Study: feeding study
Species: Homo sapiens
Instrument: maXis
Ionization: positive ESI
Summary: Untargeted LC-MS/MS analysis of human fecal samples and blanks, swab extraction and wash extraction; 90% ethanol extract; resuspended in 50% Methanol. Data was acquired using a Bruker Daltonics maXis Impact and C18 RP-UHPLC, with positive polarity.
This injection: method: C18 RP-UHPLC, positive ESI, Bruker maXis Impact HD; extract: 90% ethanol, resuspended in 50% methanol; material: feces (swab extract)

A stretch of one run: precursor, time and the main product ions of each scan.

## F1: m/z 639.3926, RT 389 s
Ion m/z: 89.059; 102.068; 123.041; 124.081; 133.085; 137.057; 144.075; 165.091; 169.084; 177.111; 193.081; 209.077; 251.125; 255.118; 273.218; 319.225; 323.145; 329.153; 337.106; 338.106; 368.209; 412.234; 456.260; 468.295; 469.303; 512.322; 513.319; 560.295
Rel. Int.: 51; 17; 22; 16; 49; 19; 20; 28; 22; 35; 15; 23; 13; 16; 18; 21; 25; 17; 48; 19; 28; 22; 24; 100; 24; 66; 14; 14

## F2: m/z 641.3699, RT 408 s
Ion m/z: 89.059; 123.040; 124.081; 133.085; 137.057; 144.077; 145.121; 177.111; 179.066; 195.098; 197.077; 200.109; 209.076; 267.121; 295.149; 372.161; 416.185; 460.210; 461.211; 462.201; 468.299; 469.300; 504.236; 506.235; 560.299; 561.301; 562.296; 604.340
Rel. Int.: 43; 37; 14; 39; 26; 14; 14; 15; 18; 15; 18; 20; 25; 14; 14; 18; 42; 35; 22; 14; 84; 31; 36; 16; 100; 35; 33; 28

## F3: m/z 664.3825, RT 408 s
Ion m/z: 89.059; 123.041; 123.080; 133.085; 165.092; 177.110; 181.080; 193.082; 197.078; 209.078; 211.094; 223.093; 237.107; 251.125; 255.121; 323.147; 341.154; 368.208; 416.185; 460.211; 468.297; 469.301; 504.239; 560.299; 561.298; 562.295; 604.335; 648.367
Rel. Int.: 32; 22; 18; 48; 25; 17; 22; 15; 23; 18; 21; 19; 17; 15; 24; 20; 16; 15; 26; 45; 90; 35; 31; 100; 20; 43; 29; 24

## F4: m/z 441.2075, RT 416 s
Ion m/z: 95.084; 109.100; 119.085; 123.041; 123.080; 133.100; 137.095; 149.095; 155.107; 163.072; 165.055; 165.090; 175.025; 175.109; 177.087; 179.069; 179.106; 181.081; 191.103; 193.083; 195.094; 197.078; 209.079; 237.107; 239.090; 255.121; 283.116; 295.151
Rel. Int.: 13; 21; 17; 33; 16; 16; 27; 29; 20; 13; 22; 100; 12; 16; 13; 16; 13; 20; 17; 17; 13; 17; 17; 15; 15; 16; 13; 15

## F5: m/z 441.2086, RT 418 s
Ion m/z: 107.083; 109.101; 113.059; 121.062; 123.042; 123.080; 137.056; 137.097; 147.118; 149.095; 151.074; 165.090; 166.094; 179.067; 181.084; 183.061; 193.084; 195.099; 197.077; 205.120; 209.076; 223.090; 235.130; 237.110; 251.122; 253.139; 267.116; 441.212
Rel. Int.: 10; 18; 11; 10; 33; 20; 17; 18; 10; 17; 10; 100; 9; 20; 16; 11; 13; 17; 22; 12; 20; 10; 10; 10; 13; 9; 10; 10

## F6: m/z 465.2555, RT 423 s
Ion m/z: 97.063; 99.045; 109.101; 123.040; 123.080; 149.095; 150.098; 151.074; 159.116; 165.091; 175.110; 189.127; 190.130; 191.107; 193.083; 203.145; 205.122; 207.098; 235.130; 237.109; 251.128; 273.166; 329.201; 373.217; 429.280; 430.282; 463.301; 465.257
Rel. Int.: 5; 4; 4; 8; 5; 65; 9; 7; 4; 9; 5; 30; 5; 9; 4; 6; 5; 4; 4; 5; 4; 4; 4; 13; 31; 12; 6; 100

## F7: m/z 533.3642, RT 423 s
Ion m/z: 97.065; 109.065; 123.042; 123.081; 137.057; 139.006; 139.076; 153.091; 163.073; 165.091; 179.068; 179.106; 181.082; 193.083; 197.079; 209.078; 223.093; 237.109; 238.051; 239.092; 251.126; 255.119; 267.119; 279.119; 323.147; 329.156; 531.291; 533.364
Rel. Int.: 5; 6; 14; 7; 13; 5; 5; 4; 5; 7; 5; 6; 10; 5; 11; 7; 5; 6; 10; 6; 4; 7; 7; 5; 6; 7; 5; 100

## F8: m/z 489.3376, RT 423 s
Ion m/z: 97.066; 99.044; 99.081; 109.064; 111.081; 123.041; 123.083; 137.057; 139.008; 139.074; 157.018; 161.090; 165.089; 169.085; 179.104; 181.083; 197.076; 209.078; 221.115; 223.092; 233.147; 269.137; 285.130; 433.283; 487.213; 487.260; 487.369; 489.338
Rel. Int.: 10; 4; 4; 7; 5; 15; 8; 9; 5; 4; 5; 4; 10; 6; 5; 6; 14; 25; 5; 4; 6; 5; 4; 7; 4; 5; 44; 100

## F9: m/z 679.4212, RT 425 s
Ion m/z: 89.059; 97.065; 123.042; 123.081; 133.085; 137.057; 138.061; 144.077; 171.101; 177.112; 179.102; 181.082; 195.102; 197.080; 209.081; 210.118; 223.092; 237.110; 251.124; 255.119; 295.152; 325.162; 329.156; 369.179; 403.193; 677.343; 677.379; 679.421
Rel. Int.: 20; 11; 22; 13; 20; 21; 8; 9; 8; 12; 9; 14; 10; 26; 9; 9; 10; 19; 10; 10; 10; 10; 10; 10; 10; 9; 10; 100

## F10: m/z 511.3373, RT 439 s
Ion m/z: 113.060; 121.100; 123.041; 163.072; 165.089; 181.082; 189.164; 209.079; 223.095; 235.126; 237.107; 267.118; 293.174; 295.152; 309.165; 317.213; 323.144; 453.332; 454.337; 471.345; 472.346; 473.350; 481.318; 491.281; 493.332; 499.821; 509.293; 511.333
Rel. Int.: 8; 8; 16; 6; 7; 9; 6; 12; 8; 7; 11; 7; 7; 7; 8; 11; 9; 16; 7; 100; 26; 8; 10; 11; 11; 13; 37; 12

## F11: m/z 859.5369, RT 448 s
Ion m/z: 89.060; 97.065; 113.059; 123.042; 123.081; 133.087; 137.059; 137.098; 181.083; 195.097; 197.078; 207.101; 209.076; 211.092; 237.108; 239.125; 255.116; 295.150; 323.148; 381.185; 385.183; 425.215; 455.226; 471.348; 472.348; 857.399; 857.454; 859.536
Rel. Int.: 2; 1; 2; 4; 1; 1; 1; 1; 1; 1; 2; 1; 2; 2; 2; 1; 1; 1; 1; 1; 1; 1; 1; 4; 2; 1; 2; 100

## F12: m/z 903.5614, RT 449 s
Ion m/z: 111.082; 123.042; 123.081; 131.071; 133.087; 163.072; 179.103; 181.085; 197.081; 209.080; 235.134; 253.104; 255.125; 267.119; 269.136; 271.114; 285.128; 311.145; 329.161; 351.169; 353.151; 383.165; 471.344; 472.353; 473.233; 483.253; 901.470; 903.562
Rel. Int.: 1; 2; 1; 1; 2; 1; 1; 1; 2; 2; 1; 1; 1; 1; 2; 1; 1; 1; 1; 1; 1; 1; 3; 1; 1; 1; 1; 100

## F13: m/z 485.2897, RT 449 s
Ion m/z: 97.066; 111.077; 121.064; 121.099; 123.041; 133.084; 138.065; 139.078; 153.050; 165.091; 179.102; 181.087; 197.081; 209.079; 223.094; 235.131; 237.109; 243.125; 251.126; 255.118; 267.120; 269.134; 451.229; 482.275; 482.785; 483.237; 483.283; 485.290
Rel. Int.: 6; 5; 13; 6; 19; 6; 5; 5; 5; 5; 6; 5; 7; 16; 9; 5; 9; 5; 5; 7; 8; 5; 4; 22; 22; 5; 11; 100

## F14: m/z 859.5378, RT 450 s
Ion m/z: 89.060; 101.059; 115.076; 123.042; 123.079; 133.086; 137.056; 175.106; 177.112; 179.067; 181.083; 191.108; 197.079; 209.078; 211.095; 237.111; 251.126; 253.101; 255.118; 291.228; 311.147; 385.184; 403.194; 471.348; 472.351; 856.583; 859.537
Rel. Int.: 1; 1; 1; 2; 1; 1; 1; 1; 1; 1; 1; 1; 1; 1; 1; 1; 1; 1; 1; 1; 1; 1; 1; 1; 1; 1; 100

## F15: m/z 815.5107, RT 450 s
Ion m/z: 123.042; 123.079; 133.084; 137.058; 177.112; 179.068; 181.083; 183.062; 197.077; 209.078; 223.094; 237.113; 267.120; 271.113; 295.155; 355.172; 381.189; 441.205; 471.347; 813.418; 815.511
Rel. Int.: 2; 1; 1; 1; 1; 1; 1; 1; 1; 1; 1; 1; 1; 1; 1; 1; 1; 1; 1; 1; 100

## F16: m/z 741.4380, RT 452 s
Ion m/z: 123.042; 197.078; 209.079; 683.433; 684.438; 738.503; 741.438
Rel. Int.: 1; 1; 1; 1; 1; 2; 100

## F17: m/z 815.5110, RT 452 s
Ion m/z: 89.061; 123.041; 123.080; 133.086; 137.058; 151.075; 165.052; 181.082; 193.120; 197.080; 209.079; 211.096; 221.114; 237.115; 248.208; 253.106; 255.119; 267.120; 271.117; 293.135; 369.188; 381.187; 385.186; 427.188; 455.224; 471.348; 813.401; 815.512
Rel. Int.: 1; 2; 1; 2; 1; 1; 1; 1; 1; 1; 2; 1; 1; 1; 1; 1; 1; 1; 1; 1; 1; 1; 1; 1; 1; 1; 1; 100

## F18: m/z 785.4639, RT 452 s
Ion m/z: 103.040; 133.084; 137.060; 179.105; 181.083; 193.084; 197.078; 209.077; 237.108; 255.116; 311.147; 381.189; 385.183; 457.365; 471.346; 727.459; 781.527; 782.538; 783.507; 785.465
Rel. Int.: 1; 1; 1; 1; 1; 1; 1; 1; 1; 1; 1; 1; 1; 1; 1; 2; 1; 1; 1; 100

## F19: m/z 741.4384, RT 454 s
Ion m/z: 123.042; 137.057; 181.085; 193.083; 197.078; 209.078; 237.113; 683.433; 684.434; 738.500; 739.463; 741.438
Rel. Int.: 1; 1; 1; 1; 1; 1; 1; 2; 1; 1; 1; 100

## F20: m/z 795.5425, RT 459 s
Ion m/z: 89.060; 113.060; 115.074; 123.042; 123.082; 133.087; 137.059; 177.089; 179.104; 181.082; 193.083; 195.098; 197.078; 209.078; 211.100; 237.110; 251.126; 255.120; 267.123; 269.139; 324.290; 325.126; 329.159; 399.210; 453.211; 792.444; 793.404; 795.543
Rel. Int.: 1; 1; 1; 2; 1; 1; 1; 1; 1; 1; 1; 1; 1; 1; 1; 1; 1; 1; 1; 1; 1; 1; 1; 1; 1; 1; 1; 100

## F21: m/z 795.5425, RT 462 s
Ion m/z: 97.066; 123.042; 133.084; 137.055; 177.109; 181.084; 193.081; 195.099; 197.077; 207.101; 209.079; 211.094; 237.108; 251.125; 253.103; 253.140; 255.128; 265.107; 267.120; 295.120; 309.129; 311.142; 329.156; 397.182; 403.196; 459.219; 663.469; 795.543
Rel. Int.: 1; 2; 1; 1; 1; 1; 1; 1; 1; 1; 1; 1; 1; 1; 1; 1; 1; 1; 1; 1; 1; 1; 1; 1; 1; 1; 1; 100

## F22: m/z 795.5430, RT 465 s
Ion m/z: 113.060; 123.043; 123.081; 133.087; 137.058; 165.090; 181.085; 193.086; 197.078; 209.079; 211.095; 221.114; 223.091; 237.107; 251.126; 253.142; 255.122; 271.117; 295.112; 327.140; 351.179; 403.195; 413.179; 415.195; 485.363; 793.380; 793.465; 795.544
Rel. Int.: 1; 4; 2; 2; 2; 2; 2; 2; 3; 4; 2; 2; 1; 2; 2; 1; 3; 2; 1; 2; 2; 2; 2; 2; 2; 2; 2; 100

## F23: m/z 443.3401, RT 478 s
Ion m/z: 95.086; 107.087; 109.101; 119.086; 121.102; 123.042; 123.081; 137.058; 137.096; 149.096; 159.117; 163.148; 165.091; 166.094; 177.090; 179.071; 179.105; 181.086; 193.083; 197.076; 203.181; 205.122; 206.127; 209.080; 229.195; 237.109; 255.121; 443.335
Rel. Int.: 4; 3; 3; 4; 3; 5; 3; 5; 9; 2; 3; 2; 100; 11; 2; 3; 3; 2; 2; 3; 4; 15; 2; 4; 4; 5; 3; 69

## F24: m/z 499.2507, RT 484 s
Ion m/z: 97.066; 121.065; 121.101; 123.041; 123.118; 137.058; 165.052; 165.089; 177.088; 179.068; 181.082; 193.085; 193.121; 195.099; 197.080; 207.101; 209.078; 223.093; 235.130; 237.111; 251.127; 253.142; 255.117; 267.122; 293.170; 295.151; 311.147; 497.273
Rel. Int.: 50; 48; 35; 82; 48; 52; 35; 42; 49; 61; 91; 49; 37; 78; 53; 52; 100; 51; 61; 70; 39; 46; 79; 69; 36; 73; 52; 51

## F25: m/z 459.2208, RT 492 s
Ion m/z: 97.065; 109.065; 111.083; 123.042; 123.082; 137.057; 138.065; 149.096; 165.052; 165.091; 167.072; 179.068; 179.109; 181.084; 183.063; 193.084; 197.079; 205.122; 206.127; 225.039; 253.108; 255.121; 269.139; 281.053; 295.150; 401.306; 457.349; 459.219
Rel. Int.: 18; 8; 9; 32; 16; 24; 8; 8; 9; 100; 11; 12; 8; 25; 18; 14; 14; 34; 10; 8; 8; 23; 9; 12; 8; 10; 41; 14

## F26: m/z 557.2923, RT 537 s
Ion m/z: 123.042; 123.083; 137.059; 139.075; 163.075; 179.068; 179.106; 181.086; 195.100; 197.080; 209.080; 221.115; 223.097; 237.112; 239.126; 251.123; 253.106; 255.126; 267.122; 281.140; 283.118; 295.118; 295.152; 311.149; 313.164; 329.159; 555.280; 557.293
Rel. Int.: 100; 20; 41; 23; 19; 28; 19; 47; 36; 37; 32; 20; 22; 47; 19; 21; 19; 28; 34; 19; 20; 22; 34; 44; 31; 37; 23; 30

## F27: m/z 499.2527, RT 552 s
Ion m/z: 95.088; 97.066; 121.063; 123.042; 123.082; 137.059; 139.076; 151.073; 163.074; 179.068; 181.085; 183.065; 193.086; 195.102; 197.081; 209.079; 211.096; 223.096; 235.129; 237.112; 251.128; 253.108; 253.142; 255.124; 267.123; 295.153; 309.169; 499.251
Rel. Int.: 22; 18; 17; 100; 29; 30; 20; 19; 18; 23; 78; 25; 19; 26; 39; 53; 20; 29; 38; 46; 23; 25; 23; 50; 23; 34; 21; 21

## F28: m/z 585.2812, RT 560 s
Ion m/z: 97.067; 123.043; 123.082; 137.059; 165.054; 177.090; 181.086; 183.064; 195.100; 197.080; 209.080; 223.096; 255.121; 265.105; 267.124; 269.138; 283.114; 295.121; 295.154; 299.141; 300.145; 301.155; 309.133; 323.149; 325.166; 329.162; 341.159; 583.307
Rel. Int.: 8; 19; 11; 11; 6; 7; 14; 9; 9; 13; 16; 7; 14; 9; 8; 7; 7; 8; 8; 100; 19; 24; 6; 7; 7; 13; 11; 7

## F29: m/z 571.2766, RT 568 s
Ion m/z: 97.065; 123.043; 137.057; 139.074; 177.089; 181.085; 183.064; 193.086; 195.100; 197.079; 209.080; 221.114; 223.095; 235.136; 237.111; 253.104; 255.122; 267.122; 269.139; 279.122; 295.118; 295.152; 309.133; 311.151; 313.164; 325.164; 329.160; 569.330
Rel. Int.: 25; 100; 49; 27; 26; 56; 24; 33; 55; 43; 68; 27; 32; 26; 41; 26; 43; 38; 25; 30; 23; 36; 31; 26; 38; 43; 57; 25

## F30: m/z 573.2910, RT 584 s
Ion m/z: 113.062; 123.043; 123.081; 137.058; 163.077; 165.052; 179.072; 181.085; 183.065; 195.100; 197.080; 209.080; 211.094; 237.112; 251.126; 253.105; 253.145; 255.121; 267.122; 269.139; 295.155; 311.147; 313.164; 329.161; 571.278; 571.309; 571.476; 573.296
Rel. Int.: 22; 100; 28; 49; 23; 23; 21; 59; 23; 47; 48; 27; 22; 31; 26; 28; 21; 42; 30; 23; 26; 33; 28; 71; 23; 25; 66; 23

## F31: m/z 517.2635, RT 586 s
Ion m/z: 97.066; 99.044; 123.042; 123.081; 123.117; 124.048; 125.058; 137.058; 139.076; 179.069; 179.106; 181.085; 195.101; 197.080; 209.079; 211.096; 221.119; 237.110; 251.126; 253.109; 255.121; 271.116; 295.155; 313.164; 325.163; 515.250; 515.367; 515.444
Rel. Int.: 13; 10; 29; 18; 9; 8; 9; 20; 13; 12; 13; 22; 20; 27; 19; 10; 8; 26; 15; 9; 31; 16; 9; 14; 9; 13; 11; 100

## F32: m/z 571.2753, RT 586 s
Ion m/z: 123.043; 137.059; 139.076; 177.089; 179.068; 179.105; 181.084; 183.064; 193.084; 195.099; 197.080; 207.104; 209.081; 237.109; 251.125; 253.103; 255.122; 267.124; 269.137; 295.117; 295.155; 309.132; 309.170; 311.149; 313.163; 325.163; 329.159; 569.297
Rel. Int.: 100; 62; 30; 34; 41; 41; 92; 32; 32; 48; 67; 29; 57; 36; 38; 37; 65; 53; 34; 26; 35; 30; 28; 47; 33; 44; 73; 38

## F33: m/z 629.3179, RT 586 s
Ion m/z: 123.043; 123.081; 137.058; 179.068; 181.085; 195.098; 197.079; 209.079; 211.095; 223.096; 237.112; 239.090; 251.127; 255.122; 267.124; 269.136; 295.154; 309.167; 311.147; 313.165; 323.148; 325.164; 329.159; 339.144; 341.159; 343.176; 369.191; 627.496
Rel. Int.: 100; 50; 50; 46; 55; 45; 44; 48; 26; 55; 54; 26; 31; 46; 30; 41; 29; 33; 38; 33; 45; 27; 100; 31; 46; 25; 26; 28

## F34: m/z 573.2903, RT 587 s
Ion m/z: 121.064; 123.042; 123.081; 137.058; 179.069; 179.108; 181.084; 193.085; 195.102; 197.079; 209.079; 211.096; 223.098; 237.110; 239.090; 251.126; 253.106; 255.122; 267.121; 269.137; 295.154; 311.147; 313.161; 325.162; 329.159; 571.274; 571.469; 573.288
Rel. Int.: 24; 100; 45; 39; 27; 30; 55; 25; 33; 52; 43; 27; 23; 42; 23; 38; 22; 59; 27; 23; 28; 34; 39; 24; 75; 22; 64; 22

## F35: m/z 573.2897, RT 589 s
Ion m/z: 97.065; 113.062; 123.042; 123.082; 137.059; 165.054; 179.068; 179.107; 181.084; 183.064; 195.102; 197.080; 209.079; 223.096; 237.113; 251.129; 253.106; 253.140; 255.122; 267.122; 295.151; 311.149; 313.165; 323.150; 325.163; 329.157; 571.311; 571.472
Rel. Int.: 20; 25; 100; 32; 38; 22; 26; 22; 63; 25; 41; 63; 34; 36; 35; 22; 28; 23; 59; 35; 25; 25; 23; 23; 29; 83; 27; 85

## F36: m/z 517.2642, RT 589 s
Ion m/z: 97.065; 99.045; 113.060; 123.042; 123.081; 137.058; 137.097; 177.091; 179.069; 179.107; 181.084; 183.064; 193.085; 195.102; 197.080; 223.094; 237.112; 251.128; 255.121; 267.122; 271.116; 295.151; 313.164; 329.156; 515.252; 515.359; 515.443; 517.262
Rel. Int.: 14; 12; 12; 39; 19; 30; 13; 12; 16; 16; 47; 28; 19; 22; 29; 16; 18; 20; 33; 21; 19; 14; 15; 12; 18; 15; 100; 19

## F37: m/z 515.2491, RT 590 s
Ion m/z: 97.066; 123.042; 123.081; 137.058; 179.068; 179.107; 181.084; 183.063; 193.085; 195.100; 197.080; 209.079; 211.096; 221.116; 235.134; 237.111; 251.128; 253.107; 255.121; 256.265; 267.121; 271.116; 283.266; 295.155; 325.164; 512.510; 513.271; 513.420
Rel. Int.: 37; 100; 39; 48; 28; 29; 95; 38; 31; 57; 70; 72; 37; 32; 31; 43; 27; 36; 69; 31; 46; 32; 27; 30; 42; 27; 31; 28

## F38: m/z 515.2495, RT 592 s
Ion m/z: 109.065; 113.062; 121.063; 123.042; 123.082; 137.059; 139.074; 179.069; 181.085; 183.064; 193.086; 195.101; 197.080; 209.079; 223.095; 237.111; 251.126; 253.103; 255.121; 256.263; 267.123; 269.136; 271.117; 283.116; 295.153; 311.147; 325.163; 513.269
Rel. Int.: 19; 20; 23; 100; 45; 31; 29; 20; 67; 51; 19; 35; 47; 56; 22; 36; 28; 19; 48; 22; 29; 19; 32; 20; 29; 35; 19; 30

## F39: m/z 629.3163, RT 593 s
Ion m/z: 123.042; 123.081; 137.058; 177.090; 179.068; 179.107; 181.084; 183.064; 193.085; 195.099; 197.080; 209.079; 211.095; 237.111; 251.127; 253.104; 253.141; 255.122; 295.151; 311.148; 313.164; 323.149; 325.163; 329.160; 339.142; 341.160; 627.335; 627.495
Rel. Int.: 80; 31; 47; 32; 31; 25; 55; 53; 29; 51; 48; 73; 34; 44; 25; 37; 31; 68; 29; 30; 33; 31; 26; 100; 30; 36; 30; 33

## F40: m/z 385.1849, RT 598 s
Ion m/z: 97.066; 107.087; 109.066; 109.103; 121.063; 123.043; 123.081; 125.021; 137.057; 137.097; 138.067; 139.075; 155.107; 163.073; 179.068; 181.084; 183.064; 193.084; 195.100; 197.080; 223.094; 237.110; 253.108; 255.121; 256.124; 295.151; 311.142; 383.205
Rel. Int.: 24; 10; 13; 17; 26; 65; 32; 10; 19; 14; 15; 13; 11; 12; 20; 41; 57; 10; 18; 12; 11; 24; 14; 100; 10; 15; 11; 10

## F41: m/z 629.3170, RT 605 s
Ion m/z: 123.042; 123.081; 137.058; 179.068; 179.105; 181.085; 183.064; 193.084; 195.100; 197.079; 209.079; 237.112; 239.126; 255.121; 267.121; 281.138; 295.155; 311.149; 313.165; 323.147; 325.162; 327.143; 329.159; 341.159; 369.191; 385.185; 627.322; 629.324
Rel. Int.: 93; 49; 51; 25; 28; 47; 32; 34; 43; 58; 52; 42; 26; 68; 24; 25; 42; 35; 33; 33; 30; 24; 100; 44; 24; 23; 28; 23

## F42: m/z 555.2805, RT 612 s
Ion m/z: 123.042; 123.081; 137.056; 177.090; 179.069; 181.084; 183.064; 193.085; 195.100; 197.079; 209.080; 223.095; 235.132; 237.109; 251.126; 253.109; 255.123; 267.122; 281.137; 295.151; 309.132; 311.147; 313.164; 325.164; 551.634; 552.639; 553.292; 555.280
Rel. Int.: 100; 47; 46; 29; 29; 75; 31; 40; 69; 54; 47; 49; 44; 62; 36; 38; 33; 47; 30; 57; 29; 49; 33; 32; 34; 70; 43; 44

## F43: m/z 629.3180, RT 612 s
Ion m/z: 123.042; 123.082; 137.058; 179.069; 181.084; 183.065; 193.084; 195.100; 197.079; 209.080; 211.095; 223.096; 235.134; 237.112; 251.126; 253.106; 255.120; 267.121; 283.116; 311.145; 313.164; 323.149; 325.164; 329.161; 341.159; 571.507; 627.496; 629.321
Rel. Int.: 100; 31; 71; 28; 78; 30; 28; 44; 45; 59; 29; 30; 33; 62; 28; 39; 71; 40; 27; 32; 37; 44; 49; 100; 43; 32; 28; 28

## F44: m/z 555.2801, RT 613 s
Ion m/z: 123.042; 123.081; 137.058; 177.091; 179.070; 181.085; 193.085; 195.101; 197.080; 209.080; 221.116; 223.094; 237.112; 251.127; 253.104; 255.121; 265.107; 267.122; 293.177; 295.115; 295.154; 309.135; 309.167; 311.148; 329.157; 551.636; 552.638; 553.295
Rel. Int.: 100; 43; 58; 27; 38; 61; 35; 30; 43; 36; 23; 36; 57; 32; 22; 33; 23; 32; 24; 23; 50; 20; 23; 22; 21; 24; 77; 35

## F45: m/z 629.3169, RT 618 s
Ion m/z: 123.042; 123.081; 137.058; 139.074; 179.106; 181.085; 183.063; 195.100; 197.079; 209.079; 211.095; 223.094; 237.110; 251.127; 255.123; 267.122; 295.152; 311.148; 313.161; 323.147; 325.163; 329.159; 341.157; 343.173; 369.190; 385.184; 627.532; 629.315
Rel. Int.: 65; 22; 38; 18; 20; 52; 18; 45; 40; 56; 23; 23; 36; 18; 47; 26; 18; 21; 22; 24; 25; 100; 31; 19; 18; 20; 20; 19

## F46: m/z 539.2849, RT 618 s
Ion m/z: 109.101; 123.042; 123.081; 123.117; 137.058; 177.089; 179.067; 179.105; 181.083; 193.083; 195.102; 209.080; 221.116; 223.094; 235.131; 237.109; 251.127; 253.140; 265.107; 277.142; 279.120; 282.280; 293.139; 295.119; 295.155; 409.220; 537.262; 539.284
Rel. Int.: 33; 95; 42; 29; 43; 32; 30; 30; 61; 66; 42; 51; 35; 44; 40; 70; 37; 30; 30; 29; 30; 100; 37; 38; 51; 28; 29; 29

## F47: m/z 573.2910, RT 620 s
Ion m/z: 123.042; 123.081; 124.087; 137.058; 137.098; 179.105; 181.083; 183.063; 193.086; 195.101; 197.080; 209.080; 211.094; 223.096; 235.131; 237.111; 251.127; 253.140; 255.121; 267.125; 295.154; 311.149; 313.164; 325.163; 329.158; 571.312; 571.477; 573.291
Rel. Int.: 86; 45; 24; 47; 22; 29; 57; 23; 25; 55; 56; 22; 23; 32; 22; 42; 33; 34; 51; 25; 31; 26; 48; 36; 100; 24; 34; 36

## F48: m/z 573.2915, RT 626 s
Ion m/z: 121.103; 123.042; 123.081; 137.057; 137.095; 165.089; 179.069; 179.107; 181.084; 183.064; 193.084; 195.100; 197.080; 209.081; 235.131; 237.112; 251.128; 253.107; 255.121; 267.122; 271.116; 295.155; 311.148; 313.164; 325.163; 329.159; 571.473; 573.292
Rel. Int.: 21; 63; 51; 61; 26; 20; 27; 33; 68; 27; 20; 46; 53; 31; 23; 45; 31; 34; 54; 30; 28; 20; 23; 36; 23; 100; 36; 27

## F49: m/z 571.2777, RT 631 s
Ion m/z: 123.042; 123.081; 137.059; 139.076; 179.068; 179.105; 181.083; 183.063; 193.085; 195.100; 197.078; 207.098; 209.079; 211.094; 223.095; 237.109; 253.105; 255.123; 267.120; 295.154; 297.133; 309.169; 311.146; 313.163; 323.147; 325.162; 329.157; 569.315
Rel. Int.: 100; 54; 61; 33; 34; 32; 69; 32; 37; 57; 48; 27; 53; 26; 24; 48; 37; 49; 45; 30; 28; 29; 34; 41; 24; 28; 89; 37

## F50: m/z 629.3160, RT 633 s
Ion m/z: 109.102; 123.042; 123.081; 137.059; 181.086; 183.064; 193.086; 195.100; 197.079; 209.080; 211.096; 221.115; 223.096; 237.109; 253.108; 255.121; 269.139; 295.153; 311.148; 313.163; 323.148; 325.164; 329.158; 341.160; 357.158; 369.189; 627.331; 627.537
Rel. Int.: 20; 57; 40; 44; 35; 37; 25; 37; 42; 43; 17; 18; 16; 31; 18; 54; 17; 30; 27; 31; 36; 21; 100; 29; 16; 19; 20; 34

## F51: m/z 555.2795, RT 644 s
Ion m/z: 97.066; 113.061; 123.043; 123.081; 124.087; 137.059; 137.096; 163.073; 177.092; 179.067; 179.106; 181.085; 183.065; 193.085; 195.101; 197.079; 209.079; 223.093; 235.129; 237.112; 253.143; 255.122; 267.123; 283.116; 295.155; 311.149; 552.636; 553.298
Rel. Int.: 40; 32; 97; 52; 50; 41; 31; 37; 26; 26; 27; 100; 28; 36; 57; 43; 49; 38; 37; 61; 26; 39; 49; 28; 38; 37; 75; 35
